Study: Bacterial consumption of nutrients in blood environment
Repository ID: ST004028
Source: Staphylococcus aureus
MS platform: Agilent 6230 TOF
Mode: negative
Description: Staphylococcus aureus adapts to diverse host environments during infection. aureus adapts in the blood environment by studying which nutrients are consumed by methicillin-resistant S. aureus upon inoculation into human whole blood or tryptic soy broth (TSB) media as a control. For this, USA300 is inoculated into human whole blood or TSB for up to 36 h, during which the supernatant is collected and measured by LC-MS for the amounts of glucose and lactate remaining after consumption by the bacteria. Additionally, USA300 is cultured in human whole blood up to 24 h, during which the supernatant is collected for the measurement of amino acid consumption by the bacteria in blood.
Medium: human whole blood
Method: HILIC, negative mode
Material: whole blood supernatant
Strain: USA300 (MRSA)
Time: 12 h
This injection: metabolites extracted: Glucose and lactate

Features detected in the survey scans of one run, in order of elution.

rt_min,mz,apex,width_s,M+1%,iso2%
4.73,174.014,1.0e4,6,-,-
4.73,417.074,8.8e3,31,-,-
4.73,951.271,7.5e3,5,-,-
4.73,377.085,7.3e3,21,-,-
4.73,369.921,7.1e3,25,-,-
4.73,321.027,7.1e3,8,-,-
4.73,267.114,6.7e3,24,-,-
4.74,798.249,1.1e4,7,-,-
4.74,243.034,1.1e4,41,-,-
4.74,174.075,1.1e4,9,-,-
4.74,189.993,9.0e3,5,-,-
4.74,309.990,8.9e3,34,-,-
4.76,195.023,1.4e4,4,-,-
4.76,539.138,1.3e4,12,-,-
4.76,225.013,1.2e4,8,-,-
4.76,111.867,1.2e4,6,-,-
4.76,286.138,9.2e3,13,-,-
4.78,217.010,2.8e4,5,-,-
4.78,346.076,1.4e4,8,-,-
4.78,364.098,1.3e4,17,-,-
4.78,373.097,1.2e4,7,-,-
4.78,401.114,1.2e4,11,-,-
4.78,348.077,1.0e4,4,-,-
4.78,230.008,9.7e3,8,-,-
4.78,88.039,7.8e3,8,-,-
4.78,309.100,7.5e3,6,-,-
4.78,327.043,7.1e3,5,-,-
4.78,157.978,6.3e3,15,-,-
4.78,347.071,6.0e3,11,-,-
4.79,762.473,3.2e4,12,54,20
4.79,200.029,2.9e4,16,-,-
4.79,266.079,2.7e4,5,-,-
4.79,280.102,2.5e4,8,-,-
4.79,261.075,1.7e4,10,-,-
4.79,176.046,1.6e4,44,-,-
4.79,238.932,1.4e4,27,-,-
4.79,278.118,1.3e4,12,-,-
4.79,331.108,1.3e4,8,-,-
4.79,306.024,1.1e4,7,-,-
4.79,190.069,1.1e4,12,-,-
4.79,281.093,1.0e4,7,-,-
4.79,299.927,9.0e3,67,-,-
4.79,103.000,9.0e3,10,-,-
4.79,310.096,9.0e3,9,-,-
4.79,463.210,8.7e3,10,-,-
4.79,855.596,5.9e3,7,-,-
4.81,539.231,1.7e4,6,-,-
4.81,259.123,1.5e4,4,-,-
4.81,245.108,1.5e4,8,-,-
4.81,271.068,1.2e4,16,-,-
4.81,302.063,1.1e4,10,-,-
4.81,448.224,1.0e4,5,-,-
4.81,512.270,1.0e4,7,-,-
4.81,383.122,8.8e3,9,-,-
4.81,379.159,7.8e3,12,-,-
4.81,362.973,7.3e3,9,-,-
4.81,315.098,7.2e3,8,-,-
4.81,738.456,6.9e3,20,-,-
4.83,360.987,2.3e4,35,-,-
4.83,545.280,1.5e4,8,-,-
4.83,271.065,1.1e4,15,-,-
4.83,332.923,8.4e3,12,-,-
4.84,220.959,2.8e4,6,-,-
4.84,425.238,2.7e4,10,31,-
4.84,224.950,2.6e4,9,-,-
4.84,246.025,2.6e4,9,-,-
4.84,137.032,2.6e4,29,-,-
4.84,164.070,2.3e4,16,-,-
4.84,175.047,2.2e4,5,-,-
4.84,257.058,2.2e4,5,-,-
4.84,170.944,2.0e4,58,-,-
4.84,197.042,1.8e4,5,-,-
4.84,265.042,1.7e4,4,-,-
4.84,170.025,1.6e4,4,-,-
4.84,517.256,1.5e4,9,-,-
4.84,339.064,1.3e4,9,-,-
4.84,153.973,1.2e4,4,-,-
4.84,409.243,1.1e4,4,-,-
4.84,103.976,1.1e4,9,-,-
4.84,229.121,9.7e3,6,-,-
4.84,384.029,8.5e3,12,-,-
4.84,380.092,8.3e3,12,-,-
4.84,342.996,6.5e3,7,-,-
4.86,295.052,2.6e4,5,-,-
4.86,160.954,2.3e4,10,-,-
4.86,239.043,2.2e4,9,-,-
4.86,262.055,2.2e4,15,-,-
4.86,301.070,2.0e4,18,-,-
4.86,608.376,1.5e4,4,32,-
4.86,279.074,1.4e4,48,-,-
4.86,356.073,1.2e4,7,-,-
4.86,210.076,1.1e4,11,-,-
4.86,224.055,9.5e3,6,-,-
4.86,624.410,8.9e3,4,-,-
4.86,118.049,8.8e3,10,-,-
4.86,629.380,8.3e3,15,-,-
4.86,865.540,8.1e3,6,-,-
4.86,864.563,7.9e3,7,-,-
4.86,848.528,7.8e3,6,-,-
4.86,368.033,7.1e3,16,-,-
4.86,172.030,7.1e3,9,-,-
4.86,757.411,6.4e3,15,58,-
4.86,452.016,6.3e3,17,-,-
4.86,360.128,6.1e3,8,-,-
4.86,312.087,6.1e3,8,-,-
4.88,206.959,3.1e4,10,-,-
4.88,232.058,2.4e4,12,-,-
4.88,677.543,1.9e4,13,49,-
4.88,251.101,1.8e4,11,-,-
4.88,154.974,1.4e4,308,-,-
4.88,202.969,9.9e3,11,-,-
4.88,282.057,9.6e3,18,-,-
4.88,515.388,7.2e3,66,-,-
4.88,398.097,7.2e3,8,-,-
4.88,225.061,7.1e3,6,-,-
4.88,1053.621,7.1e3,14,-,-
4.88,182.077,6.5e3,7,-,-
4.89,581.525,2.3e4,11,-,-
4.89,318.117,2.1e4,10,-,-
4.89,177.065,1.8e4,17,-,-
4.89,198.068,1.7e4,9,-,-
4.89,116.070,1.1e4,12,-,-
4.89,126.055,1.1e4,12,-,-
4.89,194.976,1.1e4,5,-,-
4.89,374.905,1.0e4,54,-,-
4.89,201.050,1.0e4,12,-,-
4.89,365.113,9.6e3,8,-,-
4.89,296.085,9.6e3,5,-,-
4.89,220.070,7.6e3,14,-,-
4.89,520.003,6.3e3,13,-,-
4.89,561.393,6.0e3,29,-,-
4.91,252.046,3.0e4,9,-,-
4.91,403.262,2.5e4,69,-,-
4.91,184.058,2.1e4,12,-,-
4.91,155.055,2.0e4,9,-,-
4.91,136.984,1.8e4,16,-,-
4.91,198.070,1.7e4,6,-,-
4.91,65.999,1.5e4,14,-,-
4.91,250.128,1.4e4,9,-,-
4.91,306.918,1.2e4,20,-,-
4.91,158.056,1.2e4,12,-,-
4.91,242.100,1.1e4,12,-,-
4.91,90.126,7.4e3,10,-,-
4.91,436.023,6.8e3,14,-,-
4.91,130.085,6.8e3,12,-,-
4.91,449.265,6.4e3,16,-,-
4.91,609.556,6.2e3,11,-,-
4.91,355.175,6.0e3,9,-,-
4.93,510.880,1.2e4,126,-,-
4.93,442.894,1.2e4,135,-,-
4.93,186.039,7.4e3,8,-,-
4.93,109.051,6.6e3,9,-,-
4.94,151.050,2.5e4,25,-,-
4.94,582.528,8.5e3,13,-,-
4.94,639.982,6.5e3,12,-,-
4.94,580.866,6.1e3,58,-,-
4.94,624.422,6.1e3,10,-,-
4.96,138.019,1.4e4,31,-,-
4.96,404.265,9.3e3,25,-,-
4.96,707.969,7.7e3,14,-,-
4.96,775.958,6.8e3,15,-,-
4.96,204.084,5.8e3,7,-,-
4.98,340.065,7.0e3,12,-,-
4.99,86.987,1.3e4,23,-,-
4.99,565.324,1.1e4,11,38,-
4.99,643.414,8.0e3,41,-,-
4.99,250.964,7.7e3,22,-,-
5.01,57.976,1.1e4,44,-,-
5.01,182.987,7.5e3,20,-,-
5.01,204.088,6.6e3,33,-,-
5.01,339.059,6.3e3,9,-,-
5.03,497.329,1.2e4,12,-,-
5.04,1035.790,7.6e3,9,-,-
5.04,220.951,6.2e3,6,-,-
5.08,549.080,8.3e3,19,-,-
5.11,84.008,7.2e3,77,-,-
5.21,351.057,6.1e3,29,-,-
5.26,657.887,1.8e4,119,-,-
5.26,301.000,1.7e4,12,-,-
5.26,303.000,9.7e3,15,-,-
5.26,691.379,8.3e3,11,-,-
5.26,301.064,7.7e3,8,-,-
5.26,220.935,6.7e3,5,-,-
5.29,1038.002,7.6e3,27,-,-
5.31,894.839,2.7e4,103,-,-
5.33,1178.123,7.1e3,38,-,-
5.36,1098.801,2.0e4,99,-,-
5.36,861.850,1.3e4,107,31,-
5.36,759.369,1.0e4,104,-,-
5.36,997.322,9.4e3,100,-,-
5.36,1099.305,9.0e3,94,-,-
5.36,1042.148,7.5e3,26,-,-
5.36,1087.480,7.3e3,35,-,-
5.38,1132.795,3.3e4,98,-,-
5.39,1021.646,9.4e3,7,-,-
5.41,826.852,3.1e4,102,-,-
5.41,1166.788,2.2e4,96,-,-
5.41,963.330,1.0e4,102,-,-
5.41,1099.806,6.4e3,43,-,-
5.43,725.375,1.1e4,102,-,-
5.43,1065.309,9.3e3,101,-,-
5.43,1019.493,8.5e3,30,-,-
5.44,1030.814,2.4e4,100,-,-
5.44,861.348,1.0e4,100,-,-
5.44,1155.465,6.9e3,30,-,-
5.46,1110.135,7.0e3,96,-,-
5.48,974.159,6.0e3,36,-,-
5.53,704.335,1.1e4,12,34,-
5.53,840.311,6.8e3,14,-,-
5.54,568.360,1.3e4,15,-,-
5.54,772.323,7.6e3,14,43,-
5.54,976.284,5.8e3,16,56,-
5.56,908.298,6.8e3,15,-,-
5.56,1112.256,6.3e3,14,49,-
5.58,1044.272,6.9e3,13,47,-
5.59,636.348,1.1e4,15,34,-
5.63,111.858,7.5e3,12,-,-
5.63,1035.786,6.4e3,9,-,-
5.64,566.346,7.8e3,15,32,-
5.71,136.985,9.4e3,92,-,-
5.71,700.308,6.1e3,18,-,-
5.73,237.085,1.1e4,123,-,-
5.73,632.318,7.3e3,16,42,-
5.74,212.964,1.1e4,26,-,-
5.74,564.330,9.5e3,13,36,-
5.74,1037.993,7.7e3,6,-,-
5.76,339.231,2.2e4,67,29,-
5.76,880.266,1.8e4,17,37,-
5.76,1084.227,1.7e4,15,36,-
5.76,1152.214,1.6e4,15,46,-
5.76,1074.516,7.2e3,16,-,-
5.76,1006.529,6.8e3,16,-,-
5.76,768.294,6.2e3,15,-,-
5.78,676.304,2.6e4,15,39,-
5.78,218.946,1.8e4,35,-,-
5.78,948.252,1.6e4,15,42,-
5.78,1108.510,7.1e3,16,-,-
5.78,1142.504,7.1e3,17,-,-
5.78,1040.523,6.7e3,17,73,-
5.78,1176.497,6.6e3,17,-,-
5.79,608.316,3.1e4,14,33,-
5.79,301.067,7.0e3,31,-,-
5.81,744.291,2.5e4,15,30,-
5.81,812.279,2.1e4,16,34,-
5.81,1016.239,1.6e4,15,37,-
5.81,145.975,8.2e3,49,-,-
5.81,215.020,7.1e3,39,-,-
5.83,211.081,6.2e3,36,-,-
5.83,240.087,5.9e3,20,-,-
5.84,279.071,6.1e3,49,-,-
5.84,386.939,6.0e3,136,-,-
5.86,88.003,6.4e3,81,-,-
5.88,182.985,6.5e3,45,-,-
5.88,759.869,6.1e3,93,-,-
5.89,1021.632,9.3e3,5,-,-
5.96,983.822,8.2e3,102,40,-
6.01,237.084,8.1e3,9,-,-
6.03,949.828,9.0e3,59,-,-
6.06,793.361,1.1e4,98,-,-
6.06,1038.002,1.0e4,25,-,-
6.06,691.381,9.7e3,105,-,-
6.06,514.892,6.2e3,156,-,-
6.08,725.875,1.7e4,113,-,-
6.08,623.414,7.6e3,85,-,-
6.09,622.890,2.7e4,109,-,-
6.09,198.012,6.9e3,31,-,-
6.11,929.335,9.4e3,98,114,-
6.13,385.937,1.6e4,145,-,-
6.13,218.949,8.8e3,8,-,-
6.13,963.831,5.9e3,100,-,-
6.14,895.343,1.0e4,102,-,-
6.14,1031.818,6.0e3,62,-,-
6.16,1195.772,7.8e3,62,-,-
6.16,1019.484,5.8e3,58,-,-
6.18,646.855,1.4e4,165,-,-
6.19,713.472,3.2e4,17,49,48
6.19,590.901,7.7e3,113,-,-
6.21,962.826,2.5e4,101,-,-
6.21,521.912,1.8e4,137,-,-
6.21,740.491,1.1e4,15,-,-
6.21,1059.795,9.5e3,67,-,-
6.21,813.853,7.8e3,60,-,-
6.21,554.903,7.2e3,76,-,-
6.23,1133.295,9.3e3,94,95,-
6.23,881.841,7.8e3,101,-,-
6.24,827.857,6.2e3,96,-,-
6.26,923.820,1.1e4,62,-,-
6.26,1167.292,8.2e3,95,-,-
6.26,643.886,6.0e3,57,-,-
6.28,758.865,3.2e4,105,-,-
6.29,1021.627,9.6e3,6,-,-
6.29,1031.317,9.4e3,101,-,-
6.29,997.824,9.3e3,103,-,-
6.31,701.484,1.2e4,285,27,-
6.31,1161.784,1.0e4,113,-,-
6.31,753.852,1.0e4,67,-,-
6.31,1127.783,8.6e3,107,-,-
6.31,745.866,7.9e3,104,-,-
6.31,779.860,7.6e3,103,-,-
6.31,1187.783,7.2e3,98,-,-
6.33,578.868,1.7e4,134,-,-
6.33,827.356,1.0e4,97,-,-
6.33,957.814,9.7e3,64,-,-
6.33,1065.810,8.9e3,5,-,-
6.33,1017.815,7.7e3,101,-,-
6.34,589.900,2.0e4,121,-,-
6.34,1025.802,1.0e4,108,-,-
6.34,889.827,9.7e3,112,-,-
6.34,1051.809,8.0e3,101,-,-
6.34,1085.803,7.7e3,99,-,-
6.34,915.834,7.6e3,98,-,-
6.36,991.808,9.7e3,107,-,-
6.38,677.879,6.5e3,110,-,-
6.39,522.913,7.3e3,135,-,-
6.39,726.877,6.1e3,122,-,-
6.39,1060.797,6.0e3,64,80,-
6.41,651.870,8.2e3,73,-,-
6.43,1119.785,8.8e3,99,-,-
6.43,847.848,8.0e3,64,-,-
6.43,711.873,7.4e3,100,-,-
6.43,580.867,6.4e3,68,-,-
6.46,940.631,1.1e4,72,-,-
6.46,657.387,9.5e3,105,-,-
6.46,617.876,7.3e3,111,-,-
6.48,1066.919,7.1e3,71,43,-
6.48,716.842,7.0e3,65,-,-
6.48,1153.790,6.9e3,94,-,-
6.49,658.889,7.1e3,112,-,-
6.51,1021.625,9.1e3,7,-,-
6.53,813.469,2.7e4,91,-,-
6.53,685.864,1.1e4,118,-,-
6.53,719.858,1.1e4,113,-,-
6.54,1065.920,1.8e4,78,-,-
6.54,821.839,1.2e4,114,-,-
6.54,787.845,9.6e3,115,-,-
6.56,855.833,9.2e3,108,-,-
6.56,890.828,6.0e3,65,-,-
6.59,1174.780,1.2e4,111,-,-
6.59,1093.790,1.0e4,107,57,-
6.59,306.919,8.4e3,102,-,-
6.59,1065.808,7.2e3,11,-,-
6.63,814.472,1.6e4,87,-,-
6.63,1162.781,6.7e3,114,-,-
6.66,746.485,2.1e4,219,37,-
6.66,1038.804,1.5e4,72,-,-
6.71,902.831,1.4e4,79,-,-
6.71,970.817,1.4e4,74,-,-
6.71,1106.792,1.2e4,116,-,-
6.71,238.930,6.7e3,96,-,-
6.71,623.426,6.2e3,12,-,-
6.71,1120.767,6.0e3,43,-,-
6.71,835.345,6.0e3,28,-,-
6.76,698.869,2.2e4,74,20,-
6.76,766.856,1.9e4,74,-,-
6.76,834.844,1.8e4,74,26,-
6.76,1140.782,9.5e3,53,-,-
6.76,1067.783,6.3e3,37,70,-
6.76,1101.785,6.2e3,70,66,-
6.78,664.868,1.4e4,41,40,-
6.78,801.355,5.8e3,67,-,-
6.79,945.812,6.6e3,49,-,-
6.81,1004.806,1.0e4,39,-,-
6.81,1175.783,6.5e3,116,-,-
6.83,868.832,1.2e4,31,-,-
6.83,1072.795,9.6e3,45,-,-
6.83,325.183,6.3e3,104,-,-
6.83,863.822,6.3e3,32,-,-
6.84,1148.770,1.2e4,42,44,-
6.84,1038.005,7.5e3,57,-,-
6.86,800.843,1.3e4,38,35,-
6.86,250.963,6.2e3,97,-,-
6.88,944.807,2.0e4,46,-,-
6.88,630.882,1.8e4,77,-,-
6.88,732.856,1.4e4,43,-,-
6.88,1080.783,1.3e4,40,-,-
6.88,936.819,1.1e4,38,-,-
6.88,1114.775,8.3e3,46,-,-
6.88,978.794,8.2e3,55,58,-
6.88,1182.764,7.3e3,49,-,-
6.88,215.020,6.7e3,50,-,-
6.89,1012.795,1.5e4,45,34,-
6.89,829.828,6.0e3,49,-,-
6.91,178.841,6.4e3,83,-,-
6.93,876.820,2.3e4,50,27,-
6.93,198.013,6.2e3,33,-,-
6.93,733.365,5.9e3,40,-,-
6.93,965.806,5.8e3,37,-,-
6.94,1122.766,8.6e3,74,-,-
6.94,1046.786,8.2e3,36,-,-
6.94,931.810,5.8e3,40,-,-
6.96,910.808,8.7e3,46,43,-
6.96,575.328,6.3e3,95,-,-
6.98,1190.755,7.5e3,68,-,-
6.99,842.819,9.9e3,42,43,-
6.99,986.790,8.8e3,96,53,-
6.99,1156.753,6.8e3,49,-,-
7.01,837.813,5.8e3,39,-,-
7.03,1054.776,9.6e3,66,-,-
7.04,714.843,1.8e4,164,-,-
7.04,918.804,1.1e4,88,-,-
